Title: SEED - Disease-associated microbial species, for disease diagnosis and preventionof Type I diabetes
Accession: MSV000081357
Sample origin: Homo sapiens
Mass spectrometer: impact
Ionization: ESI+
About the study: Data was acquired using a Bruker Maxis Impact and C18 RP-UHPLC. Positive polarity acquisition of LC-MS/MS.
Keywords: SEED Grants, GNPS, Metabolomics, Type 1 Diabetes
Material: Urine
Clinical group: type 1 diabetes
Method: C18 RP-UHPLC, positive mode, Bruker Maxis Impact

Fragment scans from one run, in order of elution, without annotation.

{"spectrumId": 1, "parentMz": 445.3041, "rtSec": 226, "ms2": [[137.0638,999],[203.1501,730],[133.0899,700],[89.0625,526],[177.1164,368],[443.3045,351],[213.0978,300],[235.1389,254],[387.2268,236],[425.2995,226]]}

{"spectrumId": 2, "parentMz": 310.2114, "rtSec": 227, "ms2": [[85.0318,999],[121.1046,740],[310.2115,579],[107.0891,240],[144.1064,222],[93.0725,165],[251.1358,164],[79.0574,128],[149.1010,115],[167.1126,85]]}

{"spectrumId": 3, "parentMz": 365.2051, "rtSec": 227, "ms2": [[123.0841,999],[84.0840,705],[171.0888,470],[130.0900,439],[219.0937,369],[254.1652,366],[147.1177,291],[317.2001,232],[95.0886,168],[269.1973,151]]}

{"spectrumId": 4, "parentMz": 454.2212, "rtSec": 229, "ms2": [[278.1840,999],[279.1873,185],[86.0995,147],[276.1678,107],[141.0225,54],[168.1432,43],[193.0919,37],[149.0639,30],[113.0266,22],[260.1723,20]]}

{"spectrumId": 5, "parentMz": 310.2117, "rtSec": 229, "ms2": [[156.0815,999],[156.0161,456],[108.0477,382],[85.0317,283],[92.0524,200],[245.1115,139],[121.1047,128],[310.2117,112],[154.0657,110],[155.0735,93]]}

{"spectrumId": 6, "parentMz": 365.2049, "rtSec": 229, "ms2": [[123.0841,999],[84.0841,675],[171.0894,588],[130.0903,512],[219.0931,380],[317.1993,313],[254.1654,307],[147.1182,278],[269.1980,231],[95.0884,176]]}

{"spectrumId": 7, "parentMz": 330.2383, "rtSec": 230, "ms2": [[109.1045,999],[330.2382,443],[127.1155,316],[144.1062,113],[110.1077,75],[67.0576,75],[85.0316,56],[271.1622,51],[149.0640,44],[81.0734,27]]}

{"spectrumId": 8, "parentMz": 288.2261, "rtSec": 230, "ms2": [[85.0315,999],[288.2256,171],[229.1509,154],[144.1062,84],[145.1273,34],[86.0348,31],[109.1040,29]]}

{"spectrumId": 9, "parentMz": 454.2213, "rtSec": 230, "ms2": [[278.1839,999],[279.1872,183],[86.0995,134],[141.0223,51],[149.0640,47],[168.1435,46],[193.0914,29],[276.1685,29],[260.1727,21],[280.1880,21]]}

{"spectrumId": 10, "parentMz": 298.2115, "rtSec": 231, "ms2": [[85.0315,999],[109.1040,343],[239.1341,167],[165.0593,149],[207.1068,121],[179.0762,119],[298.2115,88],[144.1059,76],[81.0747,74],[119.0873,64]]}

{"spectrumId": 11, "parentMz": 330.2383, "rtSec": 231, "ms2": [[109.1045,999],[330.2385,380],[127.1155,293],[144.1062,113],[67.0575,81],[110.1080,68],[85.0316,51],[271.1624,42],[149.0644,31],[83.0887,27]]}

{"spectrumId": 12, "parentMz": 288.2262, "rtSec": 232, "ms2": [[85.0315,999],[167.0905,169],[229.1506,162],[288.2265,153],[144.1063,115],[145.1274,40],[109.1047,30],[165.0606,29],[168.0919,29],[86.0353,28]]}
